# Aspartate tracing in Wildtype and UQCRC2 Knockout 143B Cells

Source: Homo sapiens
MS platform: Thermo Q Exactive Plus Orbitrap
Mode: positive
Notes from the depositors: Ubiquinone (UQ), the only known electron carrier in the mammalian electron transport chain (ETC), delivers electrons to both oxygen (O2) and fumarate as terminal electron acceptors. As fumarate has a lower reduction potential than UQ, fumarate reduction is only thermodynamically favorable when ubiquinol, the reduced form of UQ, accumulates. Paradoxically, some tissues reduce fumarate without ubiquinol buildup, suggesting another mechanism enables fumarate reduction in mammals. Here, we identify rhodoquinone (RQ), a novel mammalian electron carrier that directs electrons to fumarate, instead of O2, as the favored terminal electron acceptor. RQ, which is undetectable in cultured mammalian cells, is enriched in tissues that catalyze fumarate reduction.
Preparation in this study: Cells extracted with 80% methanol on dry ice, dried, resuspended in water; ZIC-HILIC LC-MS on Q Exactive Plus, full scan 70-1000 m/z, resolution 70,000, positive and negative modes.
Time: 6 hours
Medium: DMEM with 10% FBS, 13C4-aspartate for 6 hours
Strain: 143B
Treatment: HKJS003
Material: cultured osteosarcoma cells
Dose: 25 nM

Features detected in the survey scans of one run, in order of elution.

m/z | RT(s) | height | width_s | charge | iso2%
706.080 | 650 | 3.5e4 | 31 | - | -
179.106 | 650 | 3.4e4 | 55 | - | -
196.118 | 650 | 2.9e4 | 13 | - | -
185.117 | 650 | 2.4e4 | 16 | - | -
307.083 | 652 | 2.1e5 | 15 | 2 | -
238.038 | 652 | 6.8e4 | 15 | - | -
133.076 | 652 | 6.7e4 | 51 | - | -
484.116 | 652 | 5.0e4 | 12 | - | -
651.113 | 652 | 4.7e4 | 16 | - | -
101.108 | 652 | 4.4e4 | 35 | - | -
733.103 | 652 | 3.6e4 | 10 | - | -
227.200 | 652 | 2.3e4 | 10 | - | -
277.102 | 653 | 2.0e5 | 16 | - | -
519.178 | 653 | 5.5e4 | 28 | - | -
170.092 | 653 | 3.5e4 | 15 | - | -
207.138 | 653 | 3.2e4 | 16 | - | -
255.195 | 653 | 3.2e4 | 19 | - | -
147.168 | 653 | 2.5e4 | 13 | - | -
259.092 | 655 | 1.6e5 | 15 | - | -
274.216 | 655 | 4.0e4 | 76 | - | -
399.250 | 655 | 3.1e4 | 13 | - | -
211.169 | 655 | 3.0e4 | 19 | - | -
135.117 | 656 | 4.2e4 | 19 | - | -
136.084 | 656 | 3.8e4 | 89 | - | -
399.144 | 656 | 3.8e4 | 45 | - | -
127.112 | 656 | 3.1e4 | 29 | - | -
252.144 | 656 | 2.5e4 | 17 | - | -
233.914 | 658 | 5.6e4 | 104 | - | -
121.966 | 658 | 4.7e4 | 105 | - | -
127.123 | 659 | 3.8e4 | 58 | - | -
178.086 | 659 | 3.2e4 | 17 | - | -
147.984 | 661 | 4.2e4 | 104 | - | -
164.070 | 661 | 3.4e4 | 16 | - | -
99.092 | 661 | 3.0e4 | 20 | - | -
164.930 | 661 | 2.8e4 | 9 | - | -
245.076 | 662 | 1.9e5 | 13 | - | -
263.087 | 662 | 1.8e5 | 16 | - | -
124.041 | 662 | 8.6e4 | 34 | - | -
285.069 | 662 | 4.0e4 | 10 | - | -
222.116 | 662 | 2.7e4 | 15 | - | -
253.085 | 663 | 9.3e4 | 15 | - | -
212.081 | 663 | 4.2e4 | 19 | - | -
487.985 | 663 | 3.7e4 | 15 | - | -
134.045 | 663 | 3.5e4 | 6 | - | -
231.061 | 663 | 3.2e4 | 10 | - | -
137.025 | 663 | 3.0e4 | 20 | - | -
283.190 | 663 | 2.5e4 | 13 | - | -
271.053 | 665 | 1.2e5 | 15 | - | -
506.958 | 665 | 3.8e4 | 23 | - | -
352.305 | 665 | 3.4e4 | 47 | - | -
210.112 | 665 | 3.3e4 | 16 | - | -
617.947 | 665 | 3.2e4 | 6 | - | -
212.078 | 665 | 3.0e4 | 15 | - | -
126.066 | 665 | 2.9e4 | 12 | - | -
484.975 | 666 | 2.7e5 | 20 | 1 | -
105.954 | 666 | 7.3e4 | 122 | - | -
502.002 | 666 | 7.0e4 | 19 | - | -
506.942 | 666 | 6.4e4 | 19 | - | -
280.263 | 666 | 3.5e4 | 28 | - | -
164.115 | 666 | 3.0e4 | 13 | - | -
185.081 | 666 | 2.7e4 | 9 | - | -
185.110 | 668 | 1.9e5 | 7 | - | -
183.185 | 668 | 1.6e5 | 6 | - | -
229.170 | 668 | 1.1e5 | 16 | - | -
133.076 | 668 | 9.7e4 | 16 | - | -
444.031 | 668 | 6.2e4 | 35 | - | -
143.118 | 668 | 4.9e4 | 48 | - | -
141.138 | 668 | 4.5e4 | 7 | - | -
227.154 | 668 | 3.6e4 | 7 | - | -
110.097 | 668 | 3.3e4 | 23 | - | -
171.100 | 669 | 5.0e4 | 191 | - | -
295.226 | 669 | 3.7e4 | 112 | - | -
283.263 | 669 | 3.3e4 | 47 | - | -
159.157 | 669 | 3.2e4 | 10 | - | -
341.003 | 671 | 8.7e4 | 25 | - | -
259.021 | 671 | 5.1e4 | 22 | - | -
148.075 | 671 | 4.0e4 | 44 | - | -
280.096 | 671 | 3.3e4 | 23 | - | -
98.060 | 672 | 3.4e4 | 42 | - | -
384.966 | 674 | 4.7e4 | 38 | - | -
382.959 | 674 | 4.5e4 | 23 | - | -
173.156 | 674 | 4.4e4 | 25 | - | -
212.108 | 674 | 4.3e4 | 45 | - | -
213.184 | 674 | 3.8e4 | 19 | - | -
198.112 | 674 | 3.2e4 | 20 | - | -
362.984 | 675 | 2.0e5 | 23 | - | -
103.956 | 675 | 1.6e5 | 118 | - | -
202.997 | 675 | 5.7e4 | 20 | - | -
460.949 | 675 | 4.5e4 | 20 | - | -
440.962 | 675 | 4.2e4 | 16 | - | -
122.081 | 675 | 3.8e4 | 66 | - | -
125.060 | 675 | 3.3e4 | 73 | - | -
139.086 | 675 | 3.1e4 | 15 | - | -
207.138 | 675 | 2.9e4 | 32 | - | -
402.321 | 675 | 2.5e4 | 13 | - | -
400.969 | 677 | 6.3e4 | 20 | - | -
125.096 | 677 | 4.7e4 | 219 | - | -
403.998 | 677 | 3.2e4 | 9 | - | -
173.165 | 677 | 2.5e4 | 13 | - | -
121.028 | 678 | 4.6e4 | 219 | - | -
420.331 | 678 | 3.6e4 | 32 | - | -
270.242 | 678 | 3.4e4 | 26 | - | -
174.149 | 678 | 3.3e4 | 32 | - | -
82.066 | 678 | 2.9e4 | 9 | - | -
212.081 | 679 | 5.1e4 | 7 | - | -
171.157 | 681 | 5.7e4 | 23 | - | -
228.196 | 681 | 5.3e4 | 306 | - | -
214.253 | 681 | 2.9e4 | 12 | - | -
215.016 | 682 | 3.6e4 | 25 | - | -
256.030 | 682 | 3.0e4 | 18 | - | -
185.128 | 684 | 1.4e5 | 28 | - | -
164.128 | 684 | 7.5e4 | 64 | - | -
90.018 | 684 | 4.2e4 | 48 | - | -
282.279 | 684 | 4.1e4 | 92 | - | -
164.115 | 684 | 3.1e4 | 10 | - | -
483.991 | 685 | 1.2e5 | 20 | - | -
216.123 | 685 | 3.6e4 | 47 | - | -
162.091 | 685 | 3.3e4 | 12 | - | -
197.117 | 685 | 2.8e4 | 22 | - | -
606.083 | 685 | 2.7e4 | 9 | - | -
369.249 | 687 | 2.2e5 | 25 | 1 | -
289.980 | 687 | 4.4e4 | 35 | - | -
123.051 | 687 | 3.4e4 | 35 | - | -
316.284 | 687 | 2.9e4 | 19 | - | -
332.185 | 688 | 3.3e4 | 44 | - | -
255.195 | 690 | 3.2e4 | 35 | - | -
124.041 | 691 | 1.0e5 | 31 | - | -
165.102 | 691 | 3.5e4 | 16 | - | -
280.096 | 691 | 3.5e4 | 12 | - | -
140.070 | 691 | 2.9e4 | 22 | - | -
306.093 | 693 | 6.1e4 | 15 | - | -
516.425 | 693 | 3.5e4 | 48 | - | -
206.117 | 693 | 2.9e4 | 26 | - | -
115.087 | 694 | 1.5e5 | 26 | - | -
216.157 | 694 | 3.9e4 | 12 | - | -
388.253 | 694 | 3.6e4 | 22 | - | -
206.190 | 694 | 3.4e4 | 10 | - | -
299.257 | 694 | 3.1e4 | 20 | - | -
214.253 | 694 | 2.7e4 | 7 | - | -
228.123 | 696 | 5.2e4 | 242 | - | -
155.070 | 696 | 5.1e4 | 104 | - | -
429.278 | 696 | 3.9e4 | 106 | - | -
283.190 | 696 | 3.6e4 | 22 | - | -
128.954 | 696 | 3.4e4 | 15 | - | -
137.025 | 696 | 2.7e4 | 26 | - | -
201.123 | 696 | 2.6e4 | 6 | - | -
199.132 | 696 | 2.5e4 | 6 | - | -
213.184 | 697 | 3.3e4 | 25 | - | -
237.184 | 697 | 3.0e4 | 19 | - | -
173.155 | 698 | 4.0e4 | 22 | - | -
220.169 | 698 | 2.6e4 | 25 | - | -
364.226 | 700 | 3.8e4 | 26 | - | -
139.086 | 700 | 3.5e4 | 18 | - | -
169.122 | 700 | 2.7e4 | 13 | - | -
281.938 | 701 | 4.1e4 | 25 | - | -
212.081 | 701 | 3.8e4 | 32 | - | -
174.149 | 701 | 3.0e4 | 19 | - | -
166.097 | 701 | 3.0e4 | 10 | - | -
537.165 | 701 | 2.8e4 | 20 | - | -
123.060 | 701 | 2.8e4 | 18 | - | -
424.101 | 703 | 8.8e4 | 18 | - | -
243.157 | 703 | 6.9e4 | 28 | - | -
171.157 | 703 | 6.3e4 | 10 | - | -
192.174 | 703 | 3.3e4 | 10 | - | -
393.297 | 703 | 3.1e4 | 18 | - | -
196.118 | 703 | 2.4e4 | 12 | - | -
220.925 | 704 | 5.0e4 | 67 | - | -
611.184 | 704 | 4.3e4 | 26 | - | -
141.102 | 704 | 4.0e4 | 29 | - | -
214.180 | 704 | 3.5e4 | 99 | - | -
206.055 | 704 | 3.2e4 | 34 | - | -
97.040 | 704 | 3.1e4 | 36 | - | -
206.139 | 704 | 3.1e4 | 36 | - | -
227.154 | 706 | 3.2e4 | 26 | - | -
325.143 | 707 | 3.9e4 | 50 | - | -
99.056 | 707 | 3.2e4 | 18 | - | -
251.185 | 707 | 3.0e4 | 16 | - | -
144.102 | 709 | 2.1e5 | 25 | - | -
267.143 | 709 | 4.0e4 | 112 | - | -
163.123 | 709 | 3.3e4 | 71 | - | -
210.112 | 709 | 3.0e4 | 25 | - | -
319.923 | 709 | 2.9e4 | 16 | - | -
127.123 | 710 | 3.6e4 | 32 | - | -
92.058 | 710 | 3.0e4 | 32 | - | -
283.263 | 710 | 2.8e4 | 19 | - | -
207.138 | 710 | 2.8e4 | 13 | - | -
150.128 | 712 | 5.6e4 | 255 | - | -
306.075 | 712 | 3.5e4 | 13 | - | -
157.086 | 712 | 3.2e4 | 16 | - | -
119.060 | 712 | 2.5e4 | 13 | - | -
204.007 | 713 | 4.6e4 | 96 | - | -
185.111 | 715 | 2.1e5 | 6 | - | -
243.185 | 715 | 2.1e5 | 7 | 1 | -
183.185 | 715 | 1.8e5 | 6 | - | -
88.073 | 715 | 6.9e4 | 28 | - | -
141.983 | 715 | 3.3e4 | 16 | - | -
118.123 | 715 | 3.1e4 | 47 | - | -
103.087 | 715 | 3.0e4 | 12 | - | -
270.242 | 715 | 2.4e4 | 18 | - | -
201.972 | 716 | 7.5e4 | 57 | - | -
161.980 | 716 | 6.6e4 | 124 | - | -
128.953 | 716 | 4.3e4 | 12 | - | -
137.025 | 716 | 3.5e4 | 12 | - | -
300.983 | 716 | 3.4e4 | 51 | - | -
176.093 | 716 | 3.3e4 | 28 | - | -
169.122 | 716 | 2.5e4 | 12 | - | -
124.041 | 717 | 1.0e5 | 29 | - | -
274.216 | 717 | 4.2e4 | 25 | - | -
264.195 | 717 | 3.1e4 | 57 | - | -
227.200 | 717 | 2.9e4 | 23 | - | -
162.091 | 717 | 2.9e4 | 15 | - | -
220.206 | 717 | 2.4e4 | 9 | - | -
178.086 | 717 | 2.3e4 | 10 | - | -
164.930 | 719 | 4.7e4 | 74 | - | -
237.954 | 719 | 3.7e4 | 16 | - | -
100.040 | 719 | 3.3e4 | 23 | - | -
236.957 | 720 | 6.1e4 | 74 | - | -
198.112 | 720 | 3.3e4 | 39 | - | -
160.116 | 720 | 3.3e4 | 22 | - | -
304.175 | 720 | 2.9e4 | 12 | - | -
166.097 | 720 | 2.3e4 | 19 | - | -
371.339 | 720 | 2.1e4 | 13 | - | -
280.983 | 723 | 3.5e4 | 71 | - | -
262.050 | 723 | 2.4e4 | 10 | - | -
111.081 | 725 | 3.8e4 | 86 | - | -
177.127 | 725 | 3.7e4 | 60 | - | -
225.148 | 725 | 3.0e4 | 20 | - | -
201.123 | 725 | 2.9e4 | 32 | - | -
153.102 | 725 | 2.5e4 | 9 | - | -
101.096 | 725 | 2.2e4 | 10 | - | -
204.123 | 726 | 3.5e4 | 35 | - | -
174.149 | 726 | 3.4e4 | 16 | - | -
206.190 | 726 | 3.3e4 | 39 | - | -
280.096 | 726 | 2.9e4 | 9 | - | -
90.080 | 726 | 2.6e4 | 13 | - | -
124.041 | 728 | 1.2e5 | 16 | - | -
420.331 | 728 | 3.3e4 | 34 | - | -
523.997 | 729 | 6.7e4 | 20 | - | -
516.425 | 729 | 3.3e4 | 10 | - | -
148.080 | 729 | 2.8e4 | 29 | - | -
126.128 | 729 | 2.8e4 | 9 | - | -
332.185 | 731 | 3.8e4 | 41 | - | -
364.226 | 731 | 3.5e4 | 10 | - | -
122.060 | 731 | 2.8e4 | 36 | - | -
214.253 | 731 | 2.5e4 | 19 | - | -
295.226 | 732 | 4.2e4 | 283 | - | -
211.169 | 732 | 3.0e4 | 9 | - | -
310.096 | 732 | 2.7e4 | 13 | - | -
171.157 | 733 | 6.2e4 | 7 | - | -
122.006 | 733 | 3.9e4 | 67 | - | -
164.115 | 733 | 3.7e4 | 32 | - | -
281.939 | 733 | 3.0e4 | 13 | - | -
179.106 | 733 | 2.9e4 | 36 | - | -
212.127 | 733 | 2.7e4 | 18 | - | -
611.183 | 735 | 3.4e4 | 23 | - | -
159.157 | 735 | 3.0e4 | 13 | - | -
115.075 | 735 | 2.5e4 | 9 | - | -
275.090 | 736 | 3.9e4 | 58 | - | -
128.953 | 738 | 4.6e4 | 20 | - | -
160.097 | 738 | 3.8e4 | 153 | - | -
237.184 | 738 | 3.6e4 | 15 | - | -
206.117 | 738 | 3.3e4 | 26 | - | -
122.081 | 739 | 3.8e4 | 68 | - | -
162.091 | 739 | 2.9e4 | 12 | - | -
165.102 | 739 | 2.9e4 | 19 | - | -
160.116 | 739 | 2.9e4 | 7 | - | -
227.164 | 739 | 2.8e4 | 22 | - | -
181.059 | 741 | 3.6e4 | 41 | - | -
235.080 | 741 | 3.2e4 | 26 | - | -
187.107 | 741 | 3.1e4 | 22 | - | -
197.117 | 741 | 3.0e4 | 51 | - | -
212.087 | 742 | 1.1e5 | 55 | - | -
178.086 | 742 | 2.9e4 | 18 | - | -
192.102 | 742 | 2.8e4 | 18 | - | -
243.185 | 744 | 1.6e5 | 6 | 1 | -
183.185 | 744 | 1.3e5 | 13 | - | -
171.157 | 744 | 6.1e4 | 7 | - | -
352.305 | 744 | 4.8e4 | 57 | - | -
123.117 | 744 | 4.3e4 | 102 | - | -
134.117 | 744 | 4.0e4 | 60 | - | -
141.102 | 744 | 4.0e4 | 20 | - | -
121.966 | 744 | 3.8e4 | 25 | - | -
126.066 | 744 | 3.6e4 | 10 | - | -
393.296 | 744 | 3.5e4 | 18 | - | -
140.070 | 744 | 3.4e4 | 9 | - | -
173.165 | 744 | 3.1e4 | 10 | - | -
92.058 | 744 | 3.0e4 | 28 | - | -
391.283 | 744 | 2.8e4 | 13 | - | -
101.108 | 745 | 6.9e4 | 15 | - | -
216.632 | 745 | 5.8e4 | 23 | - | -
183.095 | 745 | 5.4e4 | 226 | - | -
200.143 | 745 | 5.2e4 | 261 | - | -
198.128 | 745 | 5.0e4 | 280 | - | -
141.138 | 745 | 4.2e4 | 29 | - | -
214.159 | 745 | 4.1e4 | 29 | - | -
270.242 | 745 | 3.0e4 | 7 | - | -
206.055 | 745 | 2.3e4 | 16 | - | -
124.041 | 747 | 1.1e5 | 28 | - | -
227.200 | 748 | 3.0e4 | 12 | - | -
143.081 | 750 | 3.4e4 | 16 | - | -
255.195 | 750 | 3.1e4 | 19 | - | -
371.339 | 750 | 3.0e4 | 15 | - | -
206.139 | 750 | 2.9e4 | 12 | - | -
137.025 | 750 | 2.8e4 | 12 | - | -
164.136 | 751 | 4.1e4 | 35 | - | -
133.097 | 751 | 3.4e4 | 10 | - | -
191.102 | 752 | 1.4e5 | 23 | - | -
209.074 | 752 | 6.1e4 | 22 | - | -
151.086 | 752 | 4.2e4 | 176 | - | -
365.035 | 752 | 4.0e4 | 16 | - | -
210.149 | 752 | 3.4e4 | 7 | - | -
418.379 | 752 | 3.1e4 | 22 | - | -
251.185 | 752 | 2.8e4 | 23 | - | -
129.102 | 754 | 2.3e5 | 41 | - | -
358.200 | 754 | 2.1e5 | 19 | 1 | -
210.108 | 754 | 1.6e5 | 20 | - | -
289.040 | 754 | 5.4e4 | 15 | - | -
237.185 | 754 | 3.4e4 | 17 | - | -
185.081 | 754 | 3.1e4 | 26 | - | -
220.206 | 754 | 2.7e4 | 13 | - | -
90.080 | 754 | 2.4e4 | 19 | - | -
271.143 | 755 | 1.8e5 | 38 | - | -
169.094 | 755 | 1.7e5 | 22 | - | -
267.058 | 755 | 1.0e5 | 25 | - | -
191.077 | 755 | 8.8e4 | 22 | - | -
218.186 | 755 | 8.3e4 | 20 | - | -
283.263 | 755 | 3.9e4 | 83 | - | -
196.118 | 755 | 3.4e4 | 26 | - | -
204.123 | 755 | 3.3e4 | 20 | - | -
315.187 | 755 | 3.1e4 | 9 | - | -
185.111 | 757 | 2.0e5 | 12 | - | -
158.165 | 757 | 3.8e4 | 29 | - | -
160.097 | 757 | 3.4e4 | 12 | - | -
257.153 | 757 | 2.7e4 | 7 | - | -
283.226 | 757 | 2.5e4 | 13 | - | -
126.128 | 758 | 3.5e4 | 35 | - | -
399.250 | 758 | 3.3e4 | 16 | - | -
179.048 | 758 | 2.7e4 | 13 | - | -
173.156 | 760 | 3.6e4 | 86 | - | -
143.118 | 760 | 3.5e4 | 13 | - | -
139.086 | 761 | 4.3e4 | 66 | - | -
90.018 | 761 | 4.0e4 | 50 | - | -
110.097 | 763 | 3.6e4 | 34 | - | -
211.133 | 763 | 2.9e4 | 23 | - | -
145.097 | 763 | 2.9e4 | 16 | - | -
326.090 | 764 | 1.0e5 | 15 | - | -
366.040 | 764 | 6.6e4 | 17 | - | -
212.081 | 764 | 4.9e4 | 12 | - | -
325.086 | 764 | 4.1e4 | 10 | - | -
90.080 | 764 | 3.0e4 | 13 | - | -
206.139 | 764 | 2.8e4 | 12 | - | -
360.032 | 766 | 2.0e5 | 15 | - | -
276.071 | 766 | 1.1e5 | 16 | - | -
385.072 | 766 | 5.6e4 | 13 | - | -
171.101 | 766 | 5.3e4 | 42 | - | -
226.180 | 766 | 5.2e4 | 227 | - | -
304.190 | 766 | 5.2e4 | 89 | - | -
177.091 | 766 | 4.3e4 | 60 | - | -
283.190 | 766 | 4.1e4 | 17 | - | -
391.283 | 766 | 3.3e4 | 28 | - | -
286.055 | 767 | 1.3e5 | 13 | - | -
194.045 | 767 | 1.2e5 | 15 | - | -
124.041 | 767 | 1.1e5 | 13 | - | -
212.055 | 767 | 7.8e4 | 16 | - | -
258.060 | 767 | 7.3e4 | 16 | - | -
555.146 | 767 | 7.1e4 | 12 | - | -
235.205 | 767 | 5.8e4 | 246 | - | -
348.071 | 767 | 4.3e4 | 9 | - | -
258.110 | 767 | 4.1e4 | 16 | - | -
274.216 | 767 | 3.7e4 | 17 | - | -
211.169 | 767 | 3.6e4 | 12 | - | -
332.185 | 767 | 3.2e4 | 7 | - | -
140.070 | 767 | 3.1e4 | 17 | - | -
127.075 | 768 | 4.9e4 | 137 | - | -
352.305 | 768 | 4.2e4 | 25 | - | -
127.112 | 768 | 3.9e4 | 104 | - | -
399.250 | 768 | 3.3e4 | 12 | - | -
212.084 | 770 | 1.1e5 | 105 | - | -
316.284 | 770 | 4.5e4 | 20 | - | -
108.081 | 770 | 4.4e4 | 41 | - | -
442.022 | 770 | 4.3e4 | 13 | - | -
684.201 | 770 | 4.2e4 | 216 | - | -
179.106 | 770 | 3.3e4 | 6 | - | -
206.117 | 770 | 3.0e4 | 17 | - | -
458.383 | 771 | 5.6e4 | 155 | - | -
89.073 | 771 | 5.2e4 | 235 | - | -
176.093 | 771 | 3.8e4 | 45 | - | -
127.123 | 771 | 3.3e4 | 13 | - | -
508.002 | 771 | 2.6e4 | 16 | - | -
123.117 | 773 | 4.4e4 | 16 | - | -
199.170 | 773 | 4.3e4 | 187 | - | -
214.180 | 773 | 3.8e4 | 13 | - | -
758.219 | 773 | 3.5e4 | 9 | - | -
201.123 | 773 | 3.4e4 | 15 | - | -
153.102 | 773 | 3.0e4 | 12 | - | -
137.065 | 774 | 1.7e5 | 12 | - | -
206.154 | 774 | 5.0e4 | 87 | - | -
141.102 | 774 | 3.8e4 | 20 | - | -
207.138 | 774 | 3.1e4 | 29 | - | -
111.081 | 776 | 4.3e4 | 36 | - | -
